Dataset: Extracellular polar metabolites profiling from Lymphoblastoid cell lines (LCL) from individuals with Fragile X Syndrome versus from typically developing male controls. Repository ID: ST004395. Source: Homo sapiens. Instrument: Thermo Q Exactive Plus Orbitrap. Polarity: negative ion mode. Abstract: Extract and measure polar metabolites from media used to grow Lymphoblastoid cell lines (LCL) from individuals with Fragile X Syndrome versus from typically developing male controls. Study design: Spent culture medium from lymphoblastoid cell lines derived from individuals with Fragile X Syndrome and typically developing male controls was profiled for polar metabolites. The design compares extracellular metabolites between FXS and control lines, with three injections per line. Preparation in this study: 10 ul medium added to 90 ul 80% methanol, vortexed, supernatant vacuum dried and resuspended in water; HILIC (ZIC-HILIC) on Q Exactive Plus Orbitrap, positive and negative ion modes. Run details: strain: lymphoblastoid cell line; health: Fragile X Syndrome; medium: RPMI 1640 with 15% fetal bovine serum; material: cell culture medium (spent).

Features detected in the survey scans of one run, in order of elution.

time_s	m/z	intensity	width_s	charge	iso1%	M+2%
334	254.116	7.9e4	4	-	-	-
334	233.068	7.7e4	4	-	-	-
334	258.099	7.3e4	6	-	-	-
334	280.095	7.1e4	7	-	-	-
334	317.008	6.9e4	7	-	-	-
334	252.089	6.4e4	4	-	-	-
334	269.080	6.2e4	4	-	-	-
334	272.115	6.2e4	4	-	-	-
334	317.126	5.9e4	4	-	-	-
334	227.093	5.9e4	4	-	-	-
334	270.100	5.7e4	4	-	-	-
334	263.105	5.7e4	4	-	-	-
334	320.100	5.6e4	7	-	-	-
334	233.104	5.4e4	4	-	-	-
334	320.126	5.3e4	4	-	-	-
334	248.115	5.2e4	4	-	-	-
334	325.117	4.7e4	3	-	-	-
334	281.127	4.5e4	4	-	-	-
334	242.116	4.3e4	4	-	-	-
336	225.089	4.1e5	7	-	-	-
336	158.046	4.1e5	6	-	-	-
336	86.023	4.0e5	16	-	-	-
336	119.024	3.9e5	6	-	-	-
336	185.082	3.9e5	6	-	-	-
336	201.077	3.8e5	4	-	-	-
336	156.056	3.8e5	4	-	-	-
336	196.062	3.7e5	6	-	-	-
336	174.066	3.7e5	6	-	-	-
336	164.046	3.7e5	4	-	-	-
336	119.060	3.6e5	4	-	-	-
336	128.048	3.5e5	4	-	-	-
336	214.073	3.5e5	9	-	-	-
336	114.018	3.4e5	17	-	-	-
336	190.073	3.4e5	11	-	-	-
336	191.093	3.4e5	4	-	-	-
336	108.055	3.3e5	4	-	-	-
336	212.094	3.1e5	9	-	-	-
336	237.089	3.1e5	6	-	-	-
336	161.082	3.1e5	6	-	-	-
336	117.927	3.1e5	23	-	-	-
336	174.077	3.1e5	6	-	-	-
336	169.051	3.0e5	4	-	-	-
336	176.046	2.9e5	4	-	-	-
336	120.019	2.9e5	9	-	-	-
336	135.055	2.9e5	6	-	-	-
336	150.030	2.8e5	4	-	-	-
336	188.057	2.8e5	6	-	-	-
336	200.093	2.8e5	10	-	-	-
336	203.093	2.8e5	4	-	-	-
336	255.100	2.8e5	4	-	-	-
336	243.100	2.7e5	4	-	-	-
336	191.057	2.7e5	6	-	-	-
336	204.088	2.5e5	4	-	-	-
336	142.040	2.5e5	4	-	-	-
336	138.030	2.5e5	6	-	-	-
336	158.071	2.5e5	6	-	-	-
336	252.100	2.4e5	3	-	-	-
336	160.062	2.4e5	4	-	-	-
336	139.050	2.3e5	7	-	-	-
336	178.061	2.2e5	4	-	-	-
336	211.073	2.2e5	9	-	-	-
336	151.061	2.2e5	4	-	-	-
336	188.093	2.1e5	4	-	-	-
336	135.067	2.1e5	4	-	-	-
336	76.003	2.0e5	9	-	-	-
336	177.041	1.9e5	4	-	-	-
336	193.072	1.9e5	10	-	-	-
336	151.050	1.9e5	6	-	-	-
336	242.104	1.9e5	5	-	-	-
336	205.159	1.8e5	14	-	-	-
336	99.924	1.8e5	6	-	-	-
336	94.028	1.8e5	11	-	-	-
336	220.101	1.8e5	9	-	-	-
336	223.073	1.8e5	4	-	-	-
336	230.104	1.8e5	9	-	-	-
336	176.057	1.7e5	6	-	-	-
336	232.084	1.7e5	5	-	-	-
336	185.046	1.7e5	6	-	-	-
336	244.084	1.7e5	3	-	-	-
336	230.068	1.5e5	3	-	-	-
336	253.121	1.4e5	4	-	-	-
336	217.073	1.4e5	13	-	-	-
336	104.024	1.3e5	6	-	-	-
336	253.084	1.3e5	5	-	-	-
336	278.116	1.2e5	4	-	-	-
336	266.116	1.2e5	10	-	-	-
336	240.100	1.2e5	4	-	-	-
336	227.068	1.2e5	5	-	-	-
336	116.034	1.2e5	17	-	-	-
336	244.120	1.2e5	4	-	-	-
336	246.100	1.1e5	6	-	-	-
336	79.029	1.1e5	9	-	-	-
336	238.084	1.1e5	4	-	-	-
336	231.100	1.1e5	4	-	-	-
336	112.050	1.1e5	16	-	-	-
336	144.019	1.0e5	7	-	-	-
336	270.111	1.0e5	5	-	-	-
336	268.095	9.8e4	4	-	-	-
336	264.100	9.7e4	7	-	-	-
336	259.095	9.7e4	4	-	-	-
336	254.105	9.4e4	4	-	-	-
336	279.111	9.0e4	4	-	-	-
336	273.111	8.8e4	4	-	-	-
336	272.883	8.7e4	14	-	-	-
336	265.084	8.5e4	4	-	-	-
336	290.116	8.1e4	4	-	-	-
336	234.099	8.0e4	6	-	-	-
336	297.110	7.9e4	6	-	-	-
336	238.109	6.8e4	6	-	-	-
336	280.131	6.7e4	6	-	-	-
336	241.120	6.4e4	6	-	-	-
336	225.078	6.3e4	4	-	-	-
336	256.084	6.3e4	4	-	-	-
336	243.088	6.2e4	4	-	-	-
336	279.100	6.0e4	4	-	-	-
336	239.068	6.0e4	4	-	-	-
336	309.122	5.9e4	4	-	-	-
336	224.057	5.8e4	4	-	-	-
336	255.112	5.5e4	4	-	-	-
336	232.120	5.4e4	4	-	-	-
336	260.079	5.4e4	3	-	-	-
336	303.121	5.2e4	4	-	-	-
336	299.126	5.1e4	4	-	-	-
336	295.105	5.1e4	6	-	-	-
336	239.105	1.8e5	14	-	-	-
337	229.964	3.5e5	20	-	-	-
337	100.039	2.4e5	67	-	-	-
337	171.138	2.0e5	16	-	-	-
337	229.084	1.9e5	11	-	-	-
337	241.084	1.8e5	18	-	-	-
337	226.109	1.0e5	6	-	-	-
337	118.926	8.4e4	10	-	-	-
337	245.079	8.1e4	4	-	-	-
337	250.085	8.1e4	6	-	-	-
337	224.068	6.9e4	6	-	-	-
337	285.110	6.7e4	4	-	-	-
337	247.095	6.3e4	4	-	-	-
337	305.127	6.2e4	4	-	-	-
337	231.088	6.2e4	9	-	-	-
337	306.121	4.9e4	4	-	-	-
338	183.970	2.2e5	10	-	-	-
338	84.008	2.0e5	118	-	-	-
338	559.115	1.3e5	16	-	-	-
338	312.998	1.1e5	14	-	-	-
338	409.092	8.8e4	14	-	-	-
338	314.993	8.8e4	7	-	-	-
338	228.071	7.6e4	4	-	-	-
338	509.647	6.1e4	6	-	-	-
338	617.100	5.8e4	14	-	-	-
338	340.000	5.2e4	10	-	-	-
338	255.981	4.9e4	3	-	-	-
340	430.084	3.9e5	20	-	-	-
340	143.107	2.8e5	123	-	-	-
340	96.008	2.6e5	11	-	-	-
340	110.023	2.4e5	20	-	-	-
340	265.148	2.0e5	14	-	-	-
340	84.044	1.9e5	17	-	-	-
340	119.034	1.8e5	13	-	-	-
340	181.954	1.6e5	9	-	-	-
340	581.110	1.6e5	17	1	26	-
340	227.948	1.3e5	11	-	-	-
340	231.099	1.1e5	4	-	-	-
340	257.116	1.1e5	10	-	-	-
340	288.110	7.4e4	4	-	-	-
340	231.006	7.4e4	4	-	-	-
340	256.095	7.3e4	4	-	-	-
340	228.052	6.9e4	4	-	-	-
340	227.068	6.4e4	4	-	-	-
340	282.251	6.4e4	4	-	-	-
341	212.074	3.0e5	119	-	-	-
341	74.023	2.1e5	70	-	-	-
341	339.123	1.7e5	13	1	12	-
341	235.073	9.0e4	4	-	-	-
341	222.078	7.9e4	4	-	-	-
341	296.126	7.9e4	4	-	-	-
341	238.073	7.3e4	4	-	-	-
341	509.146	7.0e4	96	-	-	-
341	281.116	6.5e4	4	-	-	-
341	225.053	6.0e4	4	-	-	-
341	442.041	5.8e4	13	1	29	-
341	291.111	5.6e4	4	-	-	-
342	431.088	7.9e4	20	1	14	-
343	315.050	3.3e5	15	-	-	-
343	89.050	1.8e5	7	-	-	-
343	267.074	1.8e5	16	-	-	-
343	88.996	1.7e5	13	-	-	-
343	171.102	1.2e5	20	-	-	-
343	245.945	1.1e5	4	-	-	-
343	317.045	2.9e5	12	-	-	-
343	295.034	9.8e4	21	1	9	-
344	408.090	1.7e5	16	-	-	-
344	466.074	1.3e5	17	-	-	-
344	226.969	8.9e4	11	-	-	-
344	248.973	8.7e4	4	-	-	-
344	248.007	6.6e4	4	-	-	-
344	221.104	6.1e4	4	-	-	-
344	226.092	6.0e4	4	-	-	-
346	318.048	6.9e4	7	-	-	-
346	339.095	5.8e4	6	-	-	-
346	444.035	5.5e4	3	-	-	-
346	316.891	5.1e4	4	-	-	-
346	327.132	5.1e4	4	-	-	-
347	87.044	1.5e5	26	-	-	-
347	176.071	1.3e5	7	-	-	-
347	313.165	6.3e4	4	-	-	-
347	265.095	4.6e4	7	-	-	-
348	96.008	3.7e5	33	-	-	-
348	133.039	3.3e5	4	-	-	-
348	138.066	3.2e5	6	-	-	-
348	177.077	3.2e5	7	-	-	-
348	111.055	2.4e5	7	-	-	-
348	135.030	2.2e5	6	-	-	-
348	178.061	2.0e5	6	-	-	-
348	113.034	1.8e5	31	-	-	-
348	94.003	1.7e5	6	-	-	-
348	139.050	1.6e5	33	-	-	-
348	229.084	1.2e5	6	-	-	-
348	180.989	1.1e5	100	-	-	-
348	227.105	9.1e4	4	-	-	-
348	226.110	8.8e4	4	-	-	-
348	128.014	8.1e4	7	-	-	-
348	254.116	6.6e4	4	-	-	-
348	231.005	6.6e4	6	-	-	-
348	317.102	6.0e4	13	-	-	-
348	256.084	5.9e4	4	-	-	-
348	269.051	4.8e4	8	-	-	-
348	366.167	4.7e4	4	-	-	-
348	424.982	4.7e4	4	-	-	-
348	280.095	4.5e4	4	-	-	-
348	288.110	4.5e4	6	-	-	-
348	261.089	4.4e4	3	1	23	-
350	191.093	1.6e5	7	-	-	-
350	333.006	9.9e4	11	-	-	-
350	204.017	9.7e4	11	-	-	-
350	92.032	9.1e4	8	-	-	-
350	243.955	8.3e4	6	-	-	-
350	294.120	7.1e4	6	-	-	-
350	241.072	7.0e4	4	-	-	-
350	109.076	6.3e4	9	-	-	-
350	271.096	5.5e4	6	-	-	-
350	227.948	5.4e4	6	-	-	-
350	283.059	5.4e4	6	-	-	-
350	318.121	4.5e4	4	-	-	-
351	116.070	3.5e5	16	-	-	-
351	283.069	1.6e5	18	-	-	-
351	171.102	1.6e5	99	-	-	-
351	226.952	8.2e4	13	-	-	-
351	103.998	6.2e4	7	-	-	-
351	238.085	5.4e4	4	-	-	-
353	182.963	2.3e5	95	-	-	-
353	135.970	1.4e5	83	-	-	-
353	178.071	1.1e5	10	-	-	-
353	101.932	7.9e4	10	-	-	-
353	159.893	6.4e4	6	-	-	-
353	484.031	4.3e4	11	-	-	-
354	302.001	2.1e5	24	-	-	-
354	190.009	8.6e4	11	-	-	-
354	301.042	8.4e4	9	1	6	-
354	354.107	7.2e4	7	1	15	-
354	267.953	7.2e4	27	-	-	-
354	231.006	5.0e4	17	-	-	-
354	275.928	4.8e4	11	-	-	-
354	295.055	9.5e4	7	-	-	-
355	114.018	2.3e5	45	-	-	-
355	89.031	1.5e5	7	-	-	-
355	89.050	1.4e5	14	-	-	-
355	89.013	1.2e5	10	-	-	-
355	130.092	1.1e5	7	-	-	-
355	187.072	8.5e4	13	-	-	-
355	215.093	7.5e4	13	-	-	-
355	160.070	7.2e4	17	-	-	-
355	201.089	7.1e4	10	-	-	-
355	154.061	6.7e4	10	-	-	-
355	72.992	6.4e4	13	-	-	-
355	135.894	6.0e4	7	-	-	-
355	250.085	5.8e4	4	-	-	-
355	238.127	5.5e4	47	-	-	-
355	100.003	5.5e4	45	-	-	-
357	176.001	2.8e5	13	-	-	-
357	239.059	2.1e5	14	1	11	3
357	203.979	6.3e4	6	-	-	-
357	217.073	5.1e4	9	-	-	-
357	127.022	4.8e4	6	-	-	-
357	299.068	7.0e4	7	1	11	-
358	127.050	1.3e5	70	-	-	-
358	229.007	1.2e5	7	-	-	-
358	176.057	7.7e4	10	-	-	-
358	212.057	7.0e4	6	-	-	-
358	116.049	6.0e4	10	-	-	-
358	199.097	5.4e4	9	-	-	-
358	112.014	4.6e4	20	-	-	-
358	96.044	4.4e4	6	-	-	-
358	147.047	4.2e4	11	-	-	-
359	225.064	1.1e5	10	1	7	-
360	233.021	9.2e4	7	-	-	-
360	197.045	6.9e4	6	-	-	-
360	108.032	6.4e4	13	-	-	-
360	136.998	6.0e4	11	-	-	-
360	231.023	6.0e4	8	-	-	-
360	78.965	5.2e4	10	-	-	-
360	319.077	5.1e4	7	-	-	-
360	274.074	4.5e4	9	-	-	-
361	117.020	1.4e5	11	-	-	-
361	76.003	1.2e5	10	-	-	-
361	209.968	9.6e4	10	-	-	-
361	174.016	9.0e4	13	-	-	-
361	126.986	8.4e4	14	-	-	-
361	124.039	6.2e4	19	-	-	-
361	156.894	4.9e4	32	-	-	-
361	158.060	4.4e4	11	-	-	-
361	164.065	4.2e4	6	-	-	-
363	129.018	2.0e5	10	-	-	-
363	116.034	1.1e5	17	-	-	-
363	143.070	9.5e4	96	-	-	-
363	115.029	7.4e4	13	-	-	-
363	149.035	6.0e4	7	-	-	-
363	219.175	5.8e4	16	-	-	-
363	144.044	5.7e4	10	-	-	-
363	219.088	5.5e4	7	-	-	-
363	119.043	5.4e4	6	-	-	-
363	144.019	5.0e4	10	-	-	-
363	159.893	5.0e4	9	-	-	-
363	190.062	5.0e4	10	-	-	-
363	117.054	4.9e4	7	-	-	-
363	178.072	4.4e4	10	-	-	-
364	99.007	1.1e5	19	-	-	-
364	89.031	8.9e4	9	-	-	-
365	288.966	2.9e5	14	1	17	2
365	90.932	2.5e5	21	-	-	-
365	119.034	2.3e5	16	-	-	-
365	245.971	8.6e4	14	-	-	-
365	246.972	8.0e4	13	-	-	-
365	203.972	6.5e4	6	-	-	-
365	112.050	5.4e4	17	-	-	-
365	132.922	4.3e4	6	-	-	-
367	102.055	2.2e5	20	-	-	-
367	184.954	1.3e5	16	-	-	-
367	225.024	5.6e4	13	-	-	-
367	218.981	5.1e4	10	-	-	-
367	205.108	4.8e4	10	-	-	-
367	146.024	4.6e4	11	-	-	-
367	108.933	4.6e4	11	-	-	-
368	118.926	1.9e5	78	-	-	-
368	76.003	1.2e5	10	-	-	-
368	90.922	1.1e5	79	-	-	-
368	138.019	5.5e4	21	-	-	-
368	140.071	4.8e4	9	-	-	-
369	221.975	9.1e4	13	1	8	-
370	93.008	3.8e5	23	-	-	-
370	160.051	3.6e5	10	-	-	-
370	146.035	3.6e5	9	-	-	-
370	210.078	3.5e5	9	-	-	-
370	202.073	3.4e5	10	-	-	-
370	177.077	3.3e5	12	-	-	-
370	137.035	3.3e5	33	-	-	-
370	133.040	3.0e5	9	-	-	-
370	184.062	3.0e5	10	-	-	-
370	116.024	2.8e5	6	-	-	-
370	190.073	2.8e5	10	-	-	-
370	225.089	2.8e5	9	-	-	-
370	89.020	2.7e5	6	-	-	-
370	158.046	2.7e5	10	-	-	-
370	201.077	2.5e5	10	-	-	-
370	150.030	2.3e5	9	-	-	-
370	183.067	2.3e5	10	-	-	-
370	185.082	2.2e5	23	-	-	-
370	117.020	2.2e5	7	-	-	-
370	134.071	2.2e5	10	-	-	-
370	174.066	2.1e5	10	-	-	-
370	119.060	2.1e5	20	-	-	-
370	135.055	2.1e5	20	-	-	-
370	156.056	2.0e5	9	-	-	-
370	196.062	2.0e5	10	-	-	-
370	211.073	2.0e5	6	-	-	-
370	188.057	2.0e5	10	-	-	-
370	135.030	2.0e5	12	-	-	-
370	226.083	1.9e5	14	1	4	-
370	200.093	1.9e5	12	-	-	-
370	123.019	1.8e5	33	-	-	-
370	160.062	1.8e5	9	-	-	-
370	147.030	1.7e5	9	-	-	-
370	162.078	1.7e5	10	-	-	-
370	174.078	1.7e5	20	-	-	-
370	164.082	1.6e5	24	-	-	-
370	204.089	1.5e5	10	-	-	-
370	205.072	1.5e5	10	-	-	-
370	94.003	1.5e5	10	-	-	-
370	155.035	1.5e5	10	-	-	-
370	143.035	1.4e5	9	-	-	-
370	200.057	1.4e5	23	-	-	-
370	169.051	1.4e5	10	-	-	-
370	199.073	1.4e5	9	-	-	-
370	138.030	1.4e5	76	-	-	-
370	135.019	1.3e5	20	-	-	-
370	158.035	1.3e5	20	-	-	-
370	94.028	1.2e5	30	-	-	-
370	213.078	1.2e5	12	-	-	-
370	256.094	1.2e5	16	1	6	-
370	162.030	1.2e5	10	-	-	-
370	176.082	1.1e5	12	-	-	-
